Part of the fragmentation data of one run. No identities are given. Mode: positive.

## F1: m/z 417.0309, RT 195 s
104.1070 , 130
104.9923 , 999
128.9536 , 133
171.0213 , 67
186.9949 , 418
198.9750 , 55
221.0183 , 203
252.9384 , 34
253.9923 , 32
280.0920 , 167

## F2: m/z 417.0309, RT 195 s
253.0220 , 152
268.9251 , 999
280.0902 , 205
302.0269 , 82
334.9447 , 589
372.9560 , 80
385.0688 , 34

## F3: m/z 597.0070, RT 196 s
370.9919 , 34
433.0848 , 509
448.9156 , 62
457.8761 , 33
494.8302 , 33
499.2831 , 85
508.1562 , 48
508.9568 , 40
514.0620 , 62
515.0611 , 999
529.0043 , 58
531.3030 , 95
537.2847 , 40
538.8787 , 78
552.8197 , 925
558.5029 , 86
564.8168 , 72
567.9051 , 34
569.0707 , 54
575.0711 , 265
575.9813 , 58
579.0618 , 48

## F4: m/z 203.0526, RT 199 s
95.0429 , 5
98.8781 , 5
116.0531 , 24
128.9534 , 64
150.0407 , 29
161.9675 , 35
171.0619 , 13
199.1699 , 5
203.0525 , 999

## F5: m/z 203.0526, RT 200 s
63.0283 , 43
101.0604 , 69
116.1019 , 245
121.1246 , 51
128.1077 , 30
129.1077 , 90
135.1078 , 63
147.1051 , 125
150.0171 , 313
157.0899 , 388
161.1214 , 62
162.0686 , 999
163.8385 , 31
171.1437 , 129
175.1861 , 57
178.7995 , 76
185.0810 , 188

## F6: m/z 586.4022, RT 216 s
383.2706 , 43
384.2345 , 146
451.1520 , 32
453.2027 , 74
455.1411 , 52
458.2143 , 34
469.2693 , 45
487.3228 , 429
495.4469 , 41
496.3484 , 318
497.3802 , 999
506.2591 , 54
523.9920 , 48
529.1379 , 39
538.0380 , 52
542.1851 , 30
551.2885 , 35
554.3439 , 47
556.6566 , 40
567.8510 , 140
568.8885 , 197
577.0176 , 84
578.1603 , 56
583.3089 , 31

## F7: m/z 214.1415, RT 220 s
127.0430 , 38
138.0062 , 39
141.0468 , 40
143.1505 , 141
144.0753 , 231
154.0920 , 56
156.0878 , 202
157.9956 , 999
164.1008 , 44
169.1685 , 199
170.0645 , 53
171.2042 , 155
178.1674 , 78
179.1897 , 55
182.1612 , 224
184.0351 , 65
196.1517 , 639
197.1711 , 212

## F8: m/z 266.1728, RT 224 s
123.0293 , 145
145.0508 , 66
146.8784 , 131
152.0835 , 34
163.0779 , 44
170.1405 , 116
190.1171 , 67
200.1562 , 45
205.0037 , 48
206.0819 , 218
207.1180 , 179
208.1713 , 115
220.0919 , 39
222.1969 , 68
228.1954 , 35
231.0685 , 66
234.2145 , 63
238.1142 , 369
248.1131 , 999
249.0760 , 235

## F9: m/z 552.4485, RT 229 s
349.6848 , 130
354.9966 , 102
386.3421 , 95
387.1252 , 143
388.0098 , 135
389.9868 , 105
405.2728 , 98
406.0630 , 120
407.0926 , 95
409.2977 , 96
411.2155 , 137
423.7113 , 118
453.4038 , 999
463.0471 , 113
467.4410 , 105
468.2498 , 130
476.9705 , 99
478.5015 , 87
490.0402 , 315
490.8791 , 322
492.4583 , 91
493.4180 , 158
494.5070 , 90
496.3424 , 130
508.2346 , 165
509.1167 , 89
516.1340 , 266
517.0202 , 278
520.3487 , 90
526.5062 , 171
531.3904 , 119
534.2447 , 844
535.1627 , 693
538.5567 , 118
540.8658 , 154
544.1357 , 158

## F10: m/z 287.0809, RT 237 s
155.1126 , 40
177.0104 , 550
195.9768 , 42
199.1068 , 34
226.9825 , 383
242.9591 , 252
255.0131 , 999
257.0470 , 546
269.1788 , 395
270.2828 , 46

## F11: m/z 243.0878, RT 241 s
85.1082 , 55
110.1076 , 137
126.0284 , 172
127.0227 , 63
131.0414 , 42
155.0925 , 149
169.0692 , 185
173.1197 , 71
183.1242 , 88
196.0244 , 60
198.1350 , 999
199.1317 , 573
211.1489 , 78
215.2036 , 137
224.2733 , 52
225.1635 , 811
226.1701 , 303

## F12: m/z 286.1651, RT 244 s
153.9924 , 236
168.0774 , 33
198.0352 , 100
242.0988 , 999
268.0851 , 155
269.2620 , 65

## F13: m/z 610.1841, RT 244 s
147.0643 , 31
149.0448 , 553
167.0556 , 101
221.0842 , 624
225.0435 , 77
239.0949 , 263
266.9996 , 156
268.9802 , 61
281.0510 , 344
285.0095 , 999
299.0613 , 427
326.9654 , 55
344.9761 , 170
355.0698 , 989
400.9843 , 251
415.0362 , 70
418.9939 , 171
435.8004 , 31

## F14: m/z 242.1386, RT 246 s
126.1324 , 89
154.1235 , 335
181.9949 , 36
198.0663 , 999
224.1351 , 150
225.1086 , 126

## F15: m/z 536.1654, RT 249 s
147.0653 , 43
149.0446 , 597
167.0555 , 82
215.1270 , 37
221.0840 , 130
223.0627 , 102
225.0415 , 40
239.0947 , 56
281.0508 , 878
299.0613 , 999
326.9659 , 74
341.0168 , 117
344.9760 , 229
359.0274 , 141
415.0362 , 503

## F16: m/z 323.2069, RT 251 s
113.1029 , 278
117.1372 , 58
131.0739 , 540
135.1290 , 56
149.0761 , 43
171.1032 , 49
189.0438 , 999
191.1977 , 31
199.2091 , 33
207.1074 , 354
208.9546 , 51
210.9770 , 104
212.9685 , 53
235.0590 , 37
247.1281 , 855
251.1103 , 40
252.1010 , 32
253.0346 , 39
263.1683 , 95
265.1156 , 532
266.1710 , 37
277.1639 , 31
291.0542 , 39
295.1908 , 42
305.0966 , 853
305.9977 , 57

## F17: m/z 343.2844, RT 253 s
113.1172 , 85
119.0565 , 208
122.9830 , 85
142.8617 , 82
183.0532 , 66
199.1549 , 234
201.0965 , 999
203.0282 , 97
210.9861 , 56
213.1528 , 205
223.1089 , 117
227.2654 , 76
228.9550 , 100
230.0237 , 116
231.0357 , 719
239.1540 , 64
240.2582 , 330
243.0564 , 701
255.1516 , 231
269.1948 , 52
270.9849 , 55
281.1327 , 77
282.1968 , 452
283.1763 , 93
285.0964 , 182
286.9398 , 79
298.2776 , 145
299.0908 , 184
301.1540 , 64
301.9151 , 107
305.1606 , 64
307.2622 , 168
311.1024 , 76
315.1490 , 58
325.0408 , 964
326.0613 , 295

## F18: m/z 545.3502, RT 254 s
184.9571 , 115
321.1650 , 112
398.0419 , 146
400.2933 , 208
405.2697 , 229
425.8387 , 111
428.5259 , 214
430.0898 , 118
439.8692 , 115
446.0992 , 116
454.3725 , 148
457.2275 , 155
459.0099 , 157
459.7847 , 128
460.7380 , 283
462.8545 , 174
465.0771 , 112
468.9201 , 191
469.8463 , 122
471.1677 , 257
481.9419 , 175
483.0964 , 498
485.1702 , 339
487.0891 , 168
488.1142 , 355
497.2268 , 368
500.9529 , 457
501.8855 , 481
509.0660 , 170
510.1625 , 427
514.3506 , 225
527.1815 , 999
527.9756 , 729
528.6873 , 483
533.6373 , 226
536.6749 , 211

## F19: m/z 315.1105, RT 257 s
115.9642 , 999
117.0699 , 330
187.0754 , 124
199.9240 , 30
234.8723 , 32
292.7987 , 52

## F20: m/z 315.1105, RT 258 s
115.0839 , 30
116.0074 , 73
117.1103 , 298
147.0020 , 47
170.1370 , 56
174.9762 , 105
183.1012 , 36
185.1394 , 72
187.0574 , 124
188.0396 , 35
193.1619 , 69
195.0761 , 39
203.1055 , 36
207.2451 , 32
209.0740 , 33
212.2617 , 49
213.1371 , 94
241.1489 , 219
251.0050 , 66
252.9697 , 47
255.1689 , 67
257.1912 , 79
259.1271 , 53
269.2166 , 297
271.0269 , 109
273.1755 , 67
273.9612 , 65
278.9449 , 83
285.2724 , 39
297.0226 , 999
298.1523 , 396
306.3431 , 139

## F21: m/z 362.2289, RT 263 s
117.0100 , 66
131.0997 , 61
136.0157 , 72
163.0320 , 94
180.0365 , 86
181.0135 , 54
194.1434 , 51
205.9069 , 54
213.1012 , 50
247.1014 , 100
248.7610 , 141
257.1763 , 84
268.2218 , 74
272.2977 , 68
281.0742 , 152
288.1195 , 66
292.0953 , 88
298.3286 , 114
299.1063 , 147
300.0013 , 74
301.9564 , 168
302.9666 , 115
303.8720 , 310
304.8977 , 55
316.3059 , 240
317.3108 , 57
318.8455 , 61
320.0217 , 60
320.8643 , 147
326.0766 , 160
329.9956 , 64
344.0565 , 807
345.0437 , 999
345.9555 , 109
348.0804 , 70
353.2724 , 274

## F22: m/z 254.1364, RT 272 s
172.2227 , 130
176.0919 , 36
196.0871 , 32
208.2086 , 30
213.9130 , 35
222.1651 , 75
226.2669 , 86
236.0779 , 999
237.0829 , 342

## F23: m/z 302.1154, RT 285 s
125.9841 , 102
130.0493 , 79
133.1043 , 54
135.0113 , 59
140.1027 , 82
174.0966 , 54
179.0477 , 124
191.9117 , 54
195.0882 , 148
201.0864 , 97
214.0891 , 80
214.7927 , 99
218.0470 , 58
220.2162 , 84
226.1486 , 163
227.0400 , 372
228.1633 , 120
232.1264 , 391
237.9358 , 60
241.1842 , 132
242.1358 , 367
243.1420 , 878
243.8705 , 96
256.8294 , 720
258.0390 , 117
258.8624 , 406
260.1622 , 225
260.9363 , 371
264.2473 , 81
267.2433 , 117
270.1526 , 458
272.1790 , 111
272.8328 , 57
274.1493 , 114
284.0542 , 999
284.9084 , 692

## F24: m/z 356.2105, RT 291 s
127.0868 , 20
250.1547 , 581
274.1315 , 35
286.1315 , 630
356.2096 , 999

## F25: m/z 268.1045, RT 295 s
135.9675 , 999
224.1014 , 38
232.2627 , 37
236.1936 , 113
240.1990 , 32
250.1481 , 468
251.0862 , 136

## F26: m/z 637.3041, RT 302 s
389.6798 , 33
399.2012 , 32
434.1552 , 42
435.1623 , 60
489.1733 , 40
497.1368 , 58
525.1979 , 32
534.0937 , 84
534.7650 , 65
537.5505 , 36
543.8903 , 32
561.0405 , 82
563.1031 , 77
574.8926 , 102
575.7781 , 34
576.8090 , 142
577.5726 , 41
579.1169 , 30
581.3399 , 999
592.8687 , 32
596.9265 , 39
605.2969 , 44
609.7495 , 67
614.8041 , 36
618.7538 , 218
619.7049 , 235
620.4704 , 81
621.1299 , 44
628.8777 , 55

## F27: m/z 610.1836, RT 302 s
149.0448 , 159
167.0549 , 36
221.0842 , 282
239.0946 , 89
266.9991 , 36
281.0506 , 166
285.0093 , 245
299.0612 , 163
344.9760 , 39
355.0697 , 999
400.9840 , 107
415.0363 , 89
418.9948 , 61

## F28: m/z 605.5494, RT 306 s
265.2523 , 119
267.2652 , 74
321.3449 , 74
332.9205 , 44
351.2950 , 43
358.3032 , 43
378.1442 , 46
397.3663 , 58
413.1184 , 58
455.8485 , 40
500.7538 , 78
507.5504 , 96
520.4974 , 77
521.2864 , 40
529.3551 , 62
530.0610 , 82
532.8472 , 64
541.2047 , 43
542.8823 , 43
544.0151 , 61
545.6342 , 386
546.6550 , 97
547.5265 , 168
550.2725 , 42
550.9380 , 43
562.0889 , 78
564.2135 , 60
568.8040 , 44
570.2656 , 201
573.4385 , 50
575.2068 , 60
587.1481 , 157
587.7621 , 265
588.4898 , 999
596.0261 , 153
605.5572 , 684

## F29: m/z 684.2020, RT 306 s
107.0274 , 35
115.1398 , 41
126.0320 , 43
143.9488 , 49
149.0445 , 471
152.1066 , 71
160.2078 , 45
167.0545 , 103
168.8974 , 44
196.0487 , 41
221.0840 , 432
225.0420 , 361
239.0949 , 178
266.9986 , 84
281.0502 , 160
285.0092 , 454
299.0602 , 170
324.9844 , 64
341.0169 , 727
344.9710 , 50
355.0692 , 325
359.0278 , 999
365.2008 , 39
382.8287 , 50
383.7824 , 49
400.9834 , 155
418.9952 , 96
426.2934 , 43
428.8290 , 48
454.6627 , 46
510.5108 , 61
558.3073 , 49
638.8627 , 54
660.7782 , 44

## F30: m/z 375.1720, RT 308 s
149.0425 , 46
160.8840 , 115
174.8603 , 42
187.0220 , 41
189.0328 , 60
199.0021 , 318
214.1201 , 53
229.2231 , 65
241.0098 , 43
247.2716 , 108
255.1901 , 47
263.7632 , 42
264.9115 , 43
270.2262 , 144
271.2118 , 75
275.2195 , 227
285.2253 , 41
290.2369 , 92
291.3532 , 41
297.1787 , 52
311.8999 , 64
315.0879 , 78
316.0141 , 83
319.1438 , 231
328.2630 , 117
329.2706 , 203
330.2409 , 93
331.2613 , 107
332.1287 , 148
333.0221 , 134
333.9155 , 394
343.2671 , 132
355.1750 , 94
357.0507 , 999
358.1494 , 496
359.1416 , 161

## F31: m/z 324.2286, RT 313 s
142.1199 , 39
186.0887 , 95
190.2035 , 50
210.1955 , 189
212.1290 , 821
227.1693 , 72
254.1018 , 999
256.2022 , 185
264.2088 , 150
265.1667 , 47
280.2917 , 74
288.2199 , 46
296.2913 , 32
306.1329 , 241
307.1171 , 101
324.2308 , 82

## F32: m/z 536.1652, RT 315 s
147.0654 , 60
149.0447 , 767
167.0551 , 133
221.0842 , 154
223.0628 , 84
225.0430 , 93
239.0950 , 50
281.0505 , 867
299.0611 , 999
326.9660 , 91
341.0181 , 107
344.9761 , 365
355.0680 , 33
359.0277 , 144
415.0356 , 189

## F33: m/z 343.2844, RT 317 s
112.9975 , 35
119.0209 , 259
123.0382 , 33
185.1720 , 56
198.9673 , 33
227.1041 , 64
229.0039 , 45
231.0508 , 999
240.2728 , 255
240.9896 , 41
243.1015 , 599
269.1940 , 47
270.2101 , 47
273.1369 , 84
283.1945 , 106
284.1577 , 44
284.9456 , 35
287.1790 , 38
295.1787 , 37
298.1652 , 75
299.1516 , 146
300.3556 , 49
307.9202 , 74
311.1248 , 87
315.1287 , 47
325.1445 , 738
326.1596 , 201

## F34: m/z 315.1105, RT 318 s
115.9640 , 999
117.0697 , 206
117.9598 , 36
179.1168 , 39
187.1106 , 69
203.0071 , 64
212.2005 , 64
243.1125 , 42
269.1324 , 35
271.8531 , 40
287.1389 , 31
292.7986 , 50
310.8088 , 87

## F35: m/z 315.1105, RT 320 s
117.1270 , 492
138.9760 , 90
142.0151 , 50
148.1724 , 72
165.1364 , 54
168.9981 , 52
175.0373 , 48
177.1021 , 60
179.1736 , 150
181.0299 , 50
183.1840 , 49
187.1566 , 355
193.2339 , 136
197.2534 , 53
201.2083 , 165
203.1671 , 228
211.1985 , 62
212.1546 , 426
237.1214 , 99
238.9463 , 71
241.1376 , 97
243.1816 , 66
255.0410 , 85
256.0114 , 54
257.0877 , 356
259.0608 , 88
263.0979 , 62
269.1071 , 244
271.1106 , 207
273.1561 , 101
279.1211 , 47
283.1255 , 163
285.1572 , 108
287.2580 , 252
297.1733 , 999
298.2986 , 167

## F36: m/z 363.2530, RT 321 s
99.0710 , 260
149.0187 , 167
247.0133 , 999
265.1067 , 249
280.9403 , 40
303.1015 , 53
317.2009 , 32
321.8615 , 45
331.1855 , 34
345.0417 , 281
346.0839 , 158

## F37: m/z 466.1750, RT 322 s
92.9676 , 66
113.0599 , 361
125.0729 , 56
131.0685 , 67
133.9190 , 51
149.1538 , 62
159.0861 , 59
186.9617 , 63
189.1167 , 69
257.2909 , 65
261.8047 , 64
308.9582 , 67
337.0242 , 149
393.0852 , 999
456.6714 , 57

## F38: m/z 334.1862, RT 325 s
101.0614 , 97
113.0963 , 73
116.0416 , 376
126.0818 , 44
139.0463 , 48
141.0646 , 44
149.0369 , 100
167.0617 , 177
169.1664 , 57
171.0729 , 66
180.1948 , 50
218.0243 , 51
219.1614 , 292
231.2378 , 61
232.2013 , 74
236.1362 , 86
237.0302 , 64
240.0017 , 47
243.2430 , 44
253.9208 , 51
257.2365 , 43
264.1623 , 41
273.1458 , 60
274.0302 , 56
275.7794 , 55
284.8781 , 44
290.1971 , 63
292.7894 , 273
298.2240 , 105
299.1349 , 189
302.1990 , 94
306.1133 , 597
311.1960 , 89
316.0096 , 999
317.1234 , 652
327.2004 , 63

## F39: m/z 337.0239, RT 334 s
83.0550 , 264
131.0784 , 52
141.0227 , 284
150.9285 , 141
162.9529 , 661
175.0125 , 348
179.1661 , 109
181.1257 , 143
185.0297 , 52
193.1458 , 225
195.0930 , 85
213.2176 , 93
217.0533 , 81
221.1241 , 175
227.0420 , 151
231.1077 , 201
239.0166 , 142
255.0870 , 102
274.2465 , 56
276.2074 , 100
277.1570 , 84
281.0087 , 76
295.7143 , 127
300.3613 , 51
301.2856 , 368
302.1890 , 58
304.1417 , 169
305.1631 , 101
308.0797 , 67
309.0325 , 62
318.1460 , 254
319.1664 , 999
320.1503 , 242
327.7747 , 66

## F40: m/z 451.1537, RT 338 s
117.0109 , 35
135.0214 , 43
165.0302 , 160
165.8264 , 34
175.0137 , 54
191.2266 , 35
224.1586 , 36
231.0774 , 55
233.1360 , 34
277.9303 , 33
313.1195 , 41
331.1299 , 999
338.0254 , 77
339.0314 , 137
369.1817 , 67
375.4644 , 32
377.0908 , 424
378.7266 , 36
387.1922 , 574
394.0871 , 113
395.0998 , 907
433.1535 , 607

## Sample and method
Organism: Homo sapiens
Acquired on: LTQ Orbitrap Velos
Preparation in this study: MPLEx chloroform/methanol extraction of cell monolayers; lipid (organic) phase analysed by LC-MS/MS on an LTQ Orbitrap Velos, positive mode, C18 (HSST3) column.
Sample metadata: time: 48 h; extract: MPLEx chloroform/methanol, organic phase (lipids); strain: Calu-3; method: lipidomics LC-MS/MS, positive mode, C18 column, LTQ Orbitrap Velos; treatment: mock infection; material: cultured lung cells, lipid extract
Data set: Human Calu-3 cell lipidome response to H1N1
